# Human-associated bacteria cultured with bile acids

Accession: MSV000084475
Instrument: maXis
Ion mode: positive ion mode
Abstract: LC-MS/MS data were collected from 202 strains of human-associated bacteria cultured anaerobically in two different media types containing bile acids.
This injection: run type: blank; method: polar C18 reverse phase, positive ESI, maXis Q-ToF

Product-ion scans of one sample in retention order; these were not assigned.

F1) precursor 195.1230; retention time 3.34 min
(136.9300 19.1)  (135.0433 100.0)  (124.9821 8.8)  (114.9709 8.1)  (110.0667 9.0)  (110.0184 11.2)  (109.1031 10.7)  (107.0500 47.1)  (101.9954 8.6)  (97.9894 12.1)

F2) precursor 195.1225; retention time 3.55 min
(154.9407 7.5)  (149.0273 8.1)  (141.9503 7.2)  (135.0441 100.0)  (135.0069 7.5)  (108.0508 12.7)  (107.0489 60.3)  (95.0424 7.3)  (81.0696 10.7)  (77.0416 8.8)

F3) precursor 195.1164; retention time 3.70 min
(174.9818 16.3)  (170.9158 10.6)  (156.9673 10.5)  (154.0769 17.4)  (141.9723 11.9)  (136.0446 10.6)  (135.0439 100.0)  (115.0516 12.3)  (107.0482 87.0)  (91.0510 15.6)

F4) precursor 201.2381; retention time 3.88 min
(195.1644 56.0)  (194.9960 52.7)  (176.9801 79.1)  (158.9676 100.0)  (142.9568 52.7)  (116.9686 60.4)  (116.1448 84.6)  (96.9364 53.8)  (85.9441 54.9)  (76.9271 87.9)

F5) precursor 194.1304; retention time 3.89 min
(154.9449 7.1)  (153.0494 7.6)  (136.9293 9.8)  (136.0427 12.8)  (135.0448 100.0)  (107.0495 35.3)  (104.9987 7.9)  (93.0665 10.1)  (84.9583 9.3)  (78.9305 7.3)

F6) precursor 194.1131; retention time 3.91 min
(185.9918 7.7)  (172.9415 9.7)  (170.9109 10.3)  (165.0685 8.1)  (152.0896 7.6)  (136.0824 8.3)  (136.0458 7.6)  (135.0442 100.0)  (116.0037 10.6)  (107.0497 24.6)

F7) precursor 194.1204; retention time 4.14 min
(170.9644 9.6)  (162.9838 8.8)  (147.0701 9.4)  (137.0295 10.2)  (136.0459 24.2)  (135.0431 100.0)  (134.9407 12.5)  (108.9585 9.0)  (108.0510 8.8)  (107.0493 39.7)

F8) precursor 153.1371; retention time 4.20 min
(153.1385 100.0)  (136.9334 6.8)  (136.0579 9.9)  (131.0672 7.4)  (128.9647 7.8)  (125.1062 7.8)  (107.0854 10.1)  (94.0799 9.4)  (81.0698 7.2)

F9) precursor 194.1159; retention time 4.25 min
(194.1163 24.5)  (190.9246 8.5)  (175.1240 8.3)  (168.9468 17.0)  (167.9230 9.5)  (135.0441 100.0)  (121.0788 12.3)  (121.0417 9.1)  (109.0401 8.3)  (107.0491 54.2)

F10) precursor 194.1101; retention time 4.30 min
(163.0596 8.9)  (141.9816 9.0)  (135.9718 9.0)  (135.0444 100.0)  (114.0246 8.5)  (113.9628 8.0)  (113.9385 11.8)  (107.0493 75.9)  (99.9784 8.4)  (84.9576 12.2)

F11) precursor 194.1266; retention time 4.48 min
(188.9266 11.6)  (178.9305 14.6)  (165.9237 9.6)  (149.1111 12.3)  (136.0457 9.1)  (135.0444 100.0)  (132.9269 11.3)  (108.0494 14.1)  (107.0493 22.4)  (84.9476 12.1)

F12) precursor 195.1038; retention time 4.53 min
(188.9265 8.6)  (167.0570 8.1)  (151.1101 7.4)  (150.1267 7.9)  (136.0411 10.1)  (135.0443 100.0)  (118.9200 13.6)  (108.0568 10.9)  (107.0492 89.2)  (79.0536 7.9)

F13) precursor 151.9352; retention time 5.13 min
(136.0855 60.6)  (135.0307 37.2)  (123.0417 30.9)  (120.9479 47.9)  (110.9886 38.3)  (96.0788 100.0)  (92.8986 28.7)  (81.9645 38.3)

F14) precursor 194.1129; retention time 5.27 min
(171.0871 11.4)  (160.9264 12.6)  (137.0472 11.6)  (135.0450 100.0)  (118.0405 11.8)  (113.9589 13.5)  (109.0216 12.8)  (108.0489 22.8)  (107.0479 86.5)  (94.9491 13.0)

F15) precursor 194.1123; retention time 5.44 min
(148.9689 5.7)  (146.9002 5.7)  (145.0521 5.5)  (140.9565 5.1)  (137.9616 6.1)  (135.0435 100.0)  (134.9406 9.5)  (107.0504 71.1)  (84.9595 5.8)  (79.0524 12.3)

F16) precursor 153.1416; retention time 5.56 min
(153.1404 100.0)  (148.9561 8.5)  (147.0250 12.2)  (133.9288 9.0)  (116.0580 13.0)  (115.9406 5.7)  (96.0833 15.0)  (92.9059 6.5)  (90.9498 8.7)  (90.9034 9.7)

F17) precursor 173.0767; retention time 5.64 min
(169.9507 12.4)  (157.0188 12.4)  (154.9809 12.1)  (131.9306 31.4)  (117.9342 11.6)  (97.9687 10.2)  (92.8984 19.4)  (90.9023 100.0)  (88.9538 12.1)  (88.9081 22.3)

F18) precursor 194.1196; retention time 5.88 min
(194.1182 17.6)  (186.9355 15.7)  (154.9428 7.9)  (153.0232 9.3)  (135.0434 100.0)  (129.0185 7.6)  (107.9305 11.1)  (107.0496 64.1)  (104.9612 8.1)  (98.9853 7.6)

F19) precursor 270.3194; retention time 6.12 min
(249.1043 56.2)  (233.9777 76.0)  (217.0564 58.3)  (215.9126 51.0)  (197.9225 53.1)  (187.2232 54.2)  (186.2208 100.0)  (184.2080 77.1)  (123.9767 68.7)  (102.9500 54.2)

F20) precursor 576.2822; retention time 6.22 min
(518.3207 16.3)  (459.2513 100.0)  (430.9077 11.6)  (388.8161 11.3)  (350.0540 11.3)  (304.0496 11.1)  (295.9508 12.4)  (236.9269 11.1)  (146.9822 12.6)  (104.1062 44.7)

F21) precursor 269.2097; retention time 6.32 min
(254.2501 27.5)  (243.0726 19.5)  (202.1101 17.0)  (186.2269 100.0)  (180.9982 17.0)  (144.0293 17.5)  (115.9615 22.5)  (95.0865 70.0)  (85.0297 16.5)  (80.9446 22.5)

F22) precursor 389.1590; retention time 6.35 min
(324.0794 17.4)  (323.0761 62.2)  (306.0737 20.6)  (305.0654 23.7)  (287.0576 43.0)  (248.0454 49.5)  (247.0445 100.0)  (229.0359 35.4)  (211.0245 67.2)  (91.0540 31.5)

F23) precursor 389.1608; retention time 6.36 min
(324.0762 16.2)  (323.0756 60.5)  (306.0728 14.6)  (305.0661 38.3)  (287.0562 47.7)  (248.0479 17.4)  (247.0453 100.0)  (229.0365 78.9)  (211.0221 53.7)  (91.0535 37.5)

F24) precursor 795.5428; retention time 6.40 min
(795.5461 100.0)  (757.4644 7.9)  (737.6295 8.1)  (711.9628 8.3)  (687.0034 8.1)  (403.1109 9.8)  (352.0199 8.3)  (161.0300 10.9)  (157.1029 9.2)  (104.1068 8.6)

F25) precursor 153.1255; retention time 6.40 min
(128.0327 35.3)  (125.1087 97.1)  (123.0940 49.3)  (111.0900 37.5)  (101.9552 22.8)  (98.0823 33.8)  (96.0811 100.0)  (93.9434 32.4)

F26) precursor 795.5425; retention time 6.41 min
(795.5437 100.0)  (726.9896 6.6)  (638.4039 6.2)  (557.0483 7.8)  (542.2657 6.6)  (424.4151 7.5)  (228.1284 7.2)  (226.9543 13.1)  (162.1340 6.3)  (156.9874 6.0)

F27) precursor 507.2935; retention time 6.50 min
(507.2883 100.0)  (479.8351 7.4)  (473.1366 8.1)  (403.2430 14.1)  (240.2371 7.4)  (237.0757 7.9)  (171.0603 13.6)  (122.9460 7.2)  (104.1094 12.9)  (81.0695 8.9)

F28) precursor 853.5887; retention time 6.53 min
(853.5892 100.0)  (718.8964 10.3)  (621.6308 9.6)  (305.9800 13.4)  (299.0786 9.4)  (250.1589 9.4)  (184.0714 10.2)  (175.0320 9.6)  (126.0538 10.9)  (98.9504 9.2)

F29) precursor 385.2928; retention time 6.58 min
(385.2936 100.0)  (383.2759 7.7)  (299.0611 14.3)  (285.8438 2.9)  (279.0403 4.1)  (225.0461 9.5)  (223.0636 6.4)  (209.1348 3.0)  (207.0401 3.4)  (184.8883 4.2)

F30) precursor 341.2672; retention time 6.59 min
(341.2650 100.0)  (261.0519 10.3)  (254.8709 10.5)  (234.1293 10.0)  (187.0751 11.1)  (171.9583 9.0)  (169.9911 10.0)  (153.1279 9.2)  (107.0850 8.6)  (100.0738 12.8)

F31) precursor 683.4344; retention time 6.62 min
(683.4301 100.0)  (557.8312 6.9)  (546.3495 9.0)  (515.1271 6.9)  (498.9869 6.9)  (487.2814 9.3)  (355.8825 6.9)  (222.8834 6.8)  (164.0122 8.0)  (104.1043 10.1)

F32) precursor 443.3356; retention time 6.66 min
(443.3352 100.0)  (441.4344 8.4)  (441.3206 17.3)  (301.1392 8.6)  (226.9534 8.4)  (161.1355 9.2)  (152.1459 8.3)  (147.1162 11.1)  (117.9629 12.6)  (104.9928 10.3)

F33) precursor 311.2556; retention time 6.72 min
(311.2556 100.0)  (309.1357 12.8)  (266.9341 10.8)  (218.8737 19.8)  (218.1529 10.6)  (180.8696 12.1)  (165.1051 14.3)  (137.0968 10.8)  (97.0625 11.5)  (96.0883 10.4)

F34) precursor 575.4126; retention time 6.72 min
(575.4134 100.0)  (414.9986 2.1)  (351.2051 2.0)  (302.2093 2.3)  (275.2088 3.0)  (239.0920 2.1)  (206.9832 2.4)  (147.0855 2.7)  (132.9854 2.1)  (90.9748 2.2)

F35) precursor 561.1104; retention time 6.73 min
(561.1105 100.0)  (559.3873 10.8)  (559.2762 8.4)  (425.3366 9.5)  (360.3123 7.1)  (355.0688 10.9)  (261.0040 7.0)  (243.0742 7.1)  (169.0360 7.8)  (143.0923 10.3)

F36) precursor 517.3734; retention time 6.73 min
(517.3705 100.0)  (497.3055 7.1)  (476.5746 6.6)  (399.2202 6.5)  (242.8492 6.7)  (225.0489 6.1)  (224.0750 5.6)  (195.1102 6.2)  (143.9100 6.1)  (121.0657 5.2)

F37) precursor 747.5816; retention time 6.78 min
(639.2230 8.4)  (616.5505 11.9)  (604.5385 11.3)  (603.5393 16.4)  (585.3463 7.2)  (507.0222 6.9)  (453.2903 8.4)  (431.7319 8.5)  (403.1577 6.9)  (184.0749 100.0)

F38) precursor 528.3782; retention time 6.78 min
(435.2002 17.6)  (284.2694 20.6)  (283.2624 100.0)  (283.2208 25.7)  (252.9621 18.2)  (244.8449 15.9)  (145.0189 17.9)  (132.9887 20.6)  (121.1020 20.3)  (107.0888 18.6)

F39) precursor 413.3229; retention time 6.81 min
(413.3262 100.0)  (377.1389 6.5)  (375.6965 7.6)  (299.1493 5.1)  (264.2716 5.3)  (163.1493 5.5)  (119.0835 5.9)  (95.0853 7.7)  (83.0842 6.9)  (82.9480 9.3)

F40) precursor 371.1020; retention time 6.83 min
(369.4320 14.4)  (369.2952 67.7)  (300.0596 14.2)  (299.0612 24.5)  (287.0034 14.4)  (286.0124 33.2)  (285.0117 100.0)  (281.0518 27.1)  (268.0010 18.9)  (266.9999 63.0)

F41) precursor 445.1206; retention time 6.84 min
(443.3337 100.0)  (397.2402 7.8)  (360.0361 16.5)  (359.0240 21.7)  (343.0009 8.9)  (325.9799 10.7)  (261.0329 8.6)  (167.0597 13.3)  (149.0430 28.9)  (147.0657 22.9)

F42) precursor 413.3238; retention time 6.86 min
(413.3260 100.0)  (394.2280 7.7)  (289.0748 7.1)  (284.9793 7.3)  (283.1075 7.8)  (279.1129 9.5)  (211.0899 9.2)  (209.0839 7.7)  (199.0901 8.8)  (90.9768 7.8)

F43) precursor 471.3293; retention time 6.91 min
(471.3317 100.0)  (318.9551 8.2)  (240.2280 8.3)  (236.9979 7.7)  (235.0944 9.8)  (227.1808 8.2)  (201.9550 7.7)  (190.0461 9.0)  (95.0856 7.5)  (83.0627 9.8)

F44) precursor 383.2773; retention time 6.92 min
(383.2755 100.0)  (338.9387 8.2)  (335.8071 8.1)  (231.1722 8.8)  (211.1105 9.1)  (191.1750 8.1)  (147.1194 8.2)  (138.9423 8.1)  (111.0795 9.6)  (83.0565 8.2)

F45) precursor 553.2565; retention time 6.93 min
(553.2577 100.0)  (551.6208 11.3)  (550.6293 11.8)  (354.2769 9.4)  (353.2648 9.3)  (285.1134 9.1)  (283.2614 8.9)  (184.0847 10.3)  (158.9635 13.8)  (142.9989 7.8)

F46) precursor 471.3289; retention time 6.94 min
(471.3308 100.0)  (469.3307 9.7)  (469.1280 12.7)  (426.3219 12.7)  (401.1559 10.6)  (240.2335 29.5)  (224.9176 10.6)  (156.9571 9.2)  (142.9416 10.1)  (128.9524 16.7)

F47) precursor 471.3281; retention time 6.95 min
(471.3287 100.0)  (469.4621 9.4)  (469.3147 32.2)  (415.4329 10.0)  (271.1380 11.3)  (261.1238 12.6)  (240.2333 16.8)  (182.9653 11.3)  (135.0911 9.0)  (90.9777 19.4)

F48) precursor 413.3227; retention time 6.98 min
(413.3278 100.0)  (411.3135 14.3)  (411.2727 9.6)  (253.1022 14.1)  (160.0855 11.0)  (117.0706 9.8)  (111.0440 11.2)  (97.0660 14.1)  (95.0861 9.8)  (90.9720 10.3)

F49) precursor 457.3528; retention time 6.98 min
(457.3492 100.0)  (417.2549 9.7)  (385.3518 10.3)  (357.0443 10.3)  (295.3188 10.1)  (253.0082 12.7)  (184.8925 14.7)  (165.0894 11.2)  (149.1317 9.5)  (84.0190 9.9)

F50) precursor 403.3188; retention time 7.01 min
(403.3137 100.0)  (401.2851 17.2)  (390.2106 16.9)  (356.2321 13.3)  (257.2704 16.1)  (235.1341 13.3)  (169.0361 13.3)  (155.9698 17.8)  (140.0705 14.2)  (121.0634 37.8)
